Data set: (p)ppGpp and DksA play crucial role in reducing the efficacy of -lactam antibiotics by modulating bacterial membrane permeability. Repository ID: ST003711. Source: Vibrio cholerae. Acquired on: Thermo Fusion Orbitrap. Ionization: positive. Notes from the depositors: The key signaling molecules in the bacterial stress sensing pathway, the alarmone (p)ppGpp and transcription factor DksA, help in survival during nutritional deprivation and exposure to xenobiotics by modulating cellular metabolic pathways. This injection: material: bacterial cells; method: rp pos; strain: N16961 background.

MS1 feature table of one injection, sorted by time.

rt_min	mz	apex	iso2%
5.15	173.0795	4.9e3	-
5.18	162.9914	4.8e4	-
5.18	165.0909	1.9e4	-
5.18	125.1326	5.5e3	-
5.18	227.1642	5.4e3	-
5.18	227.2370	4.9e3	-
5.21	315.1551	1.3e4	-
5.21	115.0388	7.6e3	-
5.21	151.9746	6.6e3	-
5.21	139.0503	4.9e3	-
5.24	433.2294	4.2e4	-
5.24	517.2619	1.7e4	-
5.24	238.0789	6.4e3	-
5.24	223.1330	5.4e3	-
5.24	267.2320	5.2e3	-
5.24	139.1393	4.3e3	-
5.27	384.5984	3.6e4	-
5.27	377.1179	1.2e4	-
5.27	364.6173	9.8e3	-
5.27	95.0605	4.6e3	-
5.27	141.0547	4.2e3	-
5.30	221.1698	2.9e4	-
5.30	345.0430	1.1e4	-
5.30	169.0472	1.0e4	-
5.30	152.9692	7.5e3	-
5.30	247.2269	7.1e3	-
5.30	241.1799	6.0e3	-
5.30	161.0961	6.0e3	-
5.30	390.1116	4.9e3	-
5.30	235.1905	4.9e3	-
5.33	922.3888	4.4e4	-
5.33	360.2129	3.4e4	-
5.33	457.6786	2.8e4	-
5.33	370.1360	1.2e4	-
5.33	359.2290	1.1e4	-
5.33	340.0876	6.5e3	-
5.33	81.0530	5.6e3	-
5.33	208.1778	5.3e3	-
5.33	243.1956	4.1e3	-
5.36	162.9914	4.9e4	-
5.36	148.9758	3.6e4	-
5.36	113.0598	2.0e4	-
5.36	418.7351	1.9e4	-
5.36	141.0910	1.6e4	-
5.36	153.0523	1.3e4	-
5.36	375.1877	1.2e4	-
5.36	218.1833	6.3e3	-
5.36	86.0966	6.0e3	-
5.36	129.0659	5.8e3	-
5.36	449.1214	5.5e3	-
5.36	359.2107	5.0e3	-
5.36	128.1152	4.8e3	-
5.39	176.0740	1.4e4	-
5.39	280.0968	7.1e3	-
5.39	237.1824	6.6e3	-
5.39	134.9587	5.8e3	-
5.42	332.2181	5.2e4	-
5.42	389.2396	1.7e4	-
5.42	112.0758	5.7e3	-
5.45	403.2553	1.0e4	-
5.45	403.2187	9.7e3	-
5.45	115.0384	6.2e3	-
5.48	141.0910	1.6e4	-
5.48	185.0807	7.3e3	-
5.48	394.3470	7.0e3	-
5.48	164.9795	6.2e3	-
5.51	750.2094	4.4e4	-
5.51	294.1449	2.6e4	-
5.51	383.5907	2.1e4	-
5.51	252.1887	5.4e3	-
5.51	131.9505	4.6e3	-
5.54	261.1309	3.8e4	-
5.54	239.1489	2.7e4	-
5.54	772.1911	1.1e4	-
5.54	256.1756	7.9e3	-
5.57	476.1877	3.2e4	-
5.57	227.0791	3.1e4	-
5.60	318.1660	3.0e4	-
5.60	348.1766	2.3e4	-
5.60	330.2024	2.3e4	-
5.60	922.3893	1.9e4	-
5.60	474.2924	1.1e4	-
5.60	183.1009	8.5e3	-
5.60	203.1067	5.0e3	-
5.60	86.1047	3.8e3	-
5.63	165.0910	1.9e4	-
5.63	171.1744	5.5e3	-
5.66	453.9081	2.9e4	-
5.66	231.0435	1.8e4	-
5.66	98.9843	1.5e4	-
5.66	529.2657	1.2e4	-
5.66	375.0952	6.4e3	-
5.66	163.1118	6.4e3	-
5.66	172.1414	6.2e3	-
5.69	196.0040	2.2e4	-
5.69	141.0910	1.3e4	-
5.69	256.0929	1.1e4	-
5.69	392.1853	8.3e3	-
5.69	298.0820	7.9e3	-
5.69	416.2506	7.5e3	-
5.69	479.1434	7.4e3	-
5.69	249.1850	5.7e3	-
5.69	316.1333	5.7e3	-
5.69	242.2197	4.9e3	-
5.69	137.0594	4.4e3	-
5.72	383.1944	5.0e4	-
5.72	332.1817	2.2e4	-
5.72	352.1505	1.0e4	-
5.72	195.1228	8.1e3	-
5.72	149.0809	5.9e3	-
5.72	226.1591	5.6e3	-
5.72	103.0391	4.5e3	-
5.75	295.1290	4.3e4	-
5.75	307.6973	3.6e4	-
5.75	171.0629	1.6e4	-
5.75	299.1265	7.0e3	-
5.75	227.1642	6.6e3	-
5.78	362.1923	2.6e4	-
5.78	165.0910	1.8e4	-
5.78	161.0122	1.3e4	-
5.78	159.0653	6.5e3	-
5.78	125.1326	6.1e3	-
5.78	201.1122	5.6e3	-
5.81	102.0915	3.0e4	-
5.81	179.1053	5.0e3	-
5.84	417.2346	2.3e4	-
5.84	343.1984	1.1e4	-
5.84	229.0683	8.9e3	-
5.84	280.9936	8.8e3	-
5.84	115.0382	5.4e3	-
5.84	251.2007	4.2e3	-
5.87	302.2075	4.0e4	-
5.87	350.6198	3.5e4	-
5.87	460.2405	2.5e4	-
5.87	588.2993	8.2e3	-
5.87	334.1973	7.9e3	-
5.90	474.2559	3.4e4	-
5.90	179.1431	8.9e3	-
5.90	72.0809	8.3e3	-
5.90	164.1363	5.2e3	-
5.90	85.0286	4.7e3	-
5.93	394.1974	4.5e4	-
5.93	217.1798	3.3e4	-
5.93	235.2057	2.3e4	-
5.93	149.9974	1.4e4	-
5.93	286.1762	1.4e4	-
5.93	130.1591	1.3e4	-
5.93	358.1974	8.4e3	-
5.93	133.9592	6.1e3	-
5.93	129.0660	6.0e3	-
5.93	226.1591	5.9e3	-
5.93	273.2061	5.7e3	-
5.93	242.2196	5.5e3	-
5.93	145.0860	5.1e3	-
5.95	180.1019	3.5e4	-
5.95	148.9758	3.4e4	-
5.95	360.2131	1.2e4	-
5.95	256.2352	1.1e4	-
5.95	158.0812	7.5e3	-
5.95	131.9615	6.7e3	-
5.95	313.2141	6.2e3	-
5.95	256.0793	5.3e3	-
5.95	100.0394	5.2e3	-
5.98	225.1851	7.7e3	-
5.98	163.1482	5.8e3	-
5.98	164.9793	4.9e3	-
5.98	143.0816	4.6e3	-
5.98	175.9853	4.6e3	-
5.98	112.0758	4.3e3	-
6.01	431.2502	1.7e4	-
6.01	138.0550	1.6e4	-
6.01	117.1023	5.7e3	-
6.01	238.0789	5.6e3	-
6.01	128.1152	4.9e3	-
6.04	261.6498	1.5e4	-
6.04	330.2025	1.3e4	-
6.04	116.0166	7.0e3	-
6.04	137.0598	6.6e3	-
6.04	164.9797	6.3e3	-
6.04	159.1380	6.3e3	-
6.04	206.0668	4.8e3	-
6.07	162.9914	5.1e4	-
6.07	494.7692	9.6e3	-
6.07	582.7501	7.7e3	-
6.07	115.0382	5.5e3	-
6.07	302.1445	5.3e3	-
6.10	305.1571	3.4e4	-
6.10	283.1752	3.1e4	-
6.10	225.1824	1.1e4	-
6.10	152.0166	5.6e3	-
6.10	168.9804	5.1e3	-
6.10	146.9740	5.0e3	-
6.13	352.1503	1.3e4	-
6.13	382.1609	1.1e4	-
6.13	243.1339	9.7e3	-
6.13	299.0793	6.5e3	-
6.13	172.1413	6.2e3	-
6.16	198.9849	2.9e4	-
6.16	261.1446	2.3e4	-
6.16	372.5485	1.5e4	-
6.16	128.0707	1.1e4	-
6.16	209.1900	1.0e4	-
6.16	82.9451	3.9e3	-
6.19	420.2287	2.5e4	-
6.19	411.6908	2.1e4	-
6.19	255.1721	1.1e4	-
6.19	455.4072	8.0e3	-
6.19	356.0696	4.9e3	-
6.22	359.2290	4.7e4	-
6.22	129.0659	4.9e3	-
6.22	197.1173	4.3e3	-
6.25	167.0131	3.9e4	-
6.25	148.9758	3.4e4	-
6.25	338.6886	3.2e4	-
6.25	368.0825	2.0e4	-
6.25	215.0890	1.6e4	-
6.25	112.1203	1.1e4	-
6.25	520.1392	7.3e3	-
6.25	469.0992	6.6e3	-
6.25	285.2789	5.3e3	-
6.28	373.0379	3.0e4	-
6.28	181.0287	2.6e4	-
6.28	147.0139	1.3e4	-
6.28	278.1841	9.9e3	-
6.28	146.0812	8.0e3	-
6.28	334.1763	7.0e3	-
6.28	191.1431	5.5e3	-
6.28	164.9793	5.3e3	-
6.31	429.2345	3.7e4	-
6.31	417.2345	2.6e4	-
6.31	366.2025	2.5e4	-
6.31	350.7158	1.2e4	-
6.31	359.2107	6.6e3	-
6.31	257.2112	5.4e3	-
6.34	288.2251	1.0e4	-
6.34	175.9852	5.6e3	-
6.34	189.0159	5.6e3	-
6.34	122.9296	5.0e3	-
6.34	159.9823	4.0e3	-
6.37	507.2121	4.1e4	-
6.37	389.2396	3.6e4	-
6.37	417.5493	2.2e4	-
6.37	271.1709	1.7e4	-
6.37	203.0162	8.6e3	-
6.37	237.1851	6.4e3	-
6.37	81.0530	5.0e3	-
6.37	394.3471	4.7e3	-
6.37	227.2370	4.6e3	-
6.40	365.2290	3.6e4	-
6.40	263.1425	3.0e4	-
6.40	215.2006	4.7e3	-
6.43	502.2871	3.7e4	-
6.43	183.1016	1.1e4	-
6.43	203.1642	1.1e4	-
6.43	208.1777	7.1e3	-
6.43	248.9674	5.8e3	-
6.43	238.0789	5.7e3	-
6.43	249.1850	5.7e3	-
6.43	332.2796	5.3e3	-
6.43	83.0493	4.6e3	-
6.46	121.0077	3.5e4	-
6.46	410.1924	1.2e4	-
6.46	378.7163	1.2e4	-
6.46	523.7725	8.4e3	-
6.46	508.2749	8.3e3	-
6.46	241.9541	7.3e3	-
6.46	259.2269	7.3e3	-
6.46	137.0597	7.3e3	-
6.46	141.0659	6.0e3	-
6.46	164.9798	5.7e3	-
6.46	141.0547	4.9e3	-
6.49	343.1495	2.9e4	-
6.49	145.0496	7.3e3	-
6.49	172.9770	6.0e3	-
6.49	173.0790	5.8e3	-
6.49	134.9587	5.6e3	-
6.49	70.9806	4.9e3	-
6.49	256.0622	4.3e3	-
6.52	665.3175	4.8e4	-
6.52	514.2207	2.1e4	-
6.52	273.0945	2.1e4	-
6.52	399.2603	2.0e4	-
6.52	169.0859	1.9e4	-
6.52	183.1011	9.6e3	-
6.52	191.0679	9.2e3	-
6.52	152.9693	8.9e3	-
6.52	181.0496	6.3e3	-
6.52	273.2062	5.5e3	-
6.52	112.0758	5.1e3	-
6.52	207.2108	4.7e3	-
6.52	243.1955	4.6e3	-
6.55	95.0605	5.9e3	-
6.55	115.0385	5.5e3	-
6.58	349.1833	4.0e4	-
6.58	327.2014	3.0e4	-
6.58	153.0339	2.6e4	-
6.58	129.0546	8.2e3	-
6.58	181.0020	7.5e3	-
6.58	225.1851	6.9e3	-
6.58	168.9803	5.8e3	-
6.58	110.1046	5.2e3	-
6.58	203.1067	5.0e3	-
6.58	251.2007	4.6e3	-
6.58	165.1387	4.5e3	-
6.61	360.2130	4.5e4	-
6.61	452.5643	4.3e4	-
6.61	392.1849	1.4e4	-
6.61	274.1655	8.0e3	-
6.61	255.1955	6.6e3	-
6.61	393.2976	5.0e3	-
6.61	193.1223	4.0e3	-
6.63	490.7561	3.3e4	-
6.63	143.9969	6.2e3	-
6.63	136.1050	5.8e3	-
6.66	348.2134	2.9e4	-
6.66	445.2658	7.9e3	-
6.66	169.0472	6.1e3	-
6.66	179.1048	4.7e3	-
6.66	115.0867	4.7e3	-
6.66	104.0707	4.6e3	-
6.69	662.3180	4.3e4	-
6.69	377.2241	2.2e4	-
6.69	387.2603	1.8e4	-
6.69	203.1795	9.1e3	-
6.69	229.1799	6.7e3	-
6.69	168.0080	6.6e3	-
6.69	149.0961	6.4e3	-
6.69	238.0789	5.2e3	-
6.72	185.0784	1.4e4	-
6.72	201.1485	1.2e4	-
6.72	165.0523	9.8e3	-
6.72	212.0530	6.6e3	-
6.72	394.3470	5.2e3	-
6.72	164.9783	5.2e3	-
6.72	115.0388	5.1e3	-
6.75	162.9914	5.1e4	-
6.75	165.0910	1.4e4	-
6.75	86.0966	1.0e4	-
6.75	263.1391	5.4e3	-
6.75	159.1129	5.2e3	-
6.75	172.9777	4.5e3	-
6.75	153.0523	4.3e3	-
6.78	364.1865	1.9e4	-
6.78	143.0703	1.9e4	-
6.78	247.2268	7.2e3	-
6.78	81.0530	5.9e3	-
6.81	403.2553	3.9e4	-
6.81	171.0993	1.9e4	-
6.81	288.1919	1.8e4	-
6.81	503.2826	1.4e4	-
6.81	164.9801	5.9e3	-
6.84	707.8625	1.7e4	-
6.84	401.2760	1.5e4	-
6.84	265.2527	7.7e3	-
6.84	306.2428	5.5e3	-
6.84	209.0785	3.7e3	-
6.87	148.9758	3.2e4	-
6.87	125.0598	2.1e4	-
6.87	116.1071	7.9e3	-
6.87	173.0800	7.5e3	-
6.87	242.2196	4.8e3	-
6.87	153.0068	4.5e3	-
6.90	141.0911	1.8e4	-
6.90	91.0391	1.0e4	-
6.90	167.0680	8.5e3	-
6.90	250.1034	6.6e3	-
6.90	201.1122	6.1e3	-
6.90	265.2163	4.0e3	-
6.93	657.3932	2.8e4	-
6.93	528.3031	2.7e4	-
6.93	159.1016	7.6e3	-
6.93	70.9806	7.4e3	-
6.93	299.1264	6.9e3	-
6.93	432.8505	6.0e3	-
6.96	388.2542	5.0e4	-
6.96	328.2231	4.7e4	-
6.96	495.2450	2.1e4	-
6.96	135.0441	2.0e4	-
6.96	173.0808	1.0e4	-
6.96	203.1278	6.5e3	-
6.96	327.0083	4.2e3	-
6.99	651.8246	2.0e4	-
6.99	488.2717	1.3e4	-
6.99	195.0629	9.1e3	-
6.99	551.7984	8.1e3	-
6.99	226.1590	6.6e3	-
6.99	151.9746	6.5e3	-
7.02	345.2133	1.6e4	-
7.02	165.0908	1.3e4	-
7.02	157.0261	6.7e3	-
7.02	194.1468	5.9e3	-
7.02	117.1023	5.5e3	-
7.02	225.0605	5.2e3	-
7.05	148.9757	2.9e4	-
7.05	477.1463	2.9e4	-
7.05	473.2972	1.9e4	-
7.05	421.3223	8.8e3	-
7.05	332.2796	6.0e3	-
7.05	280.0967	6.0e3	-
7.08	481.5904	2.9e4	-
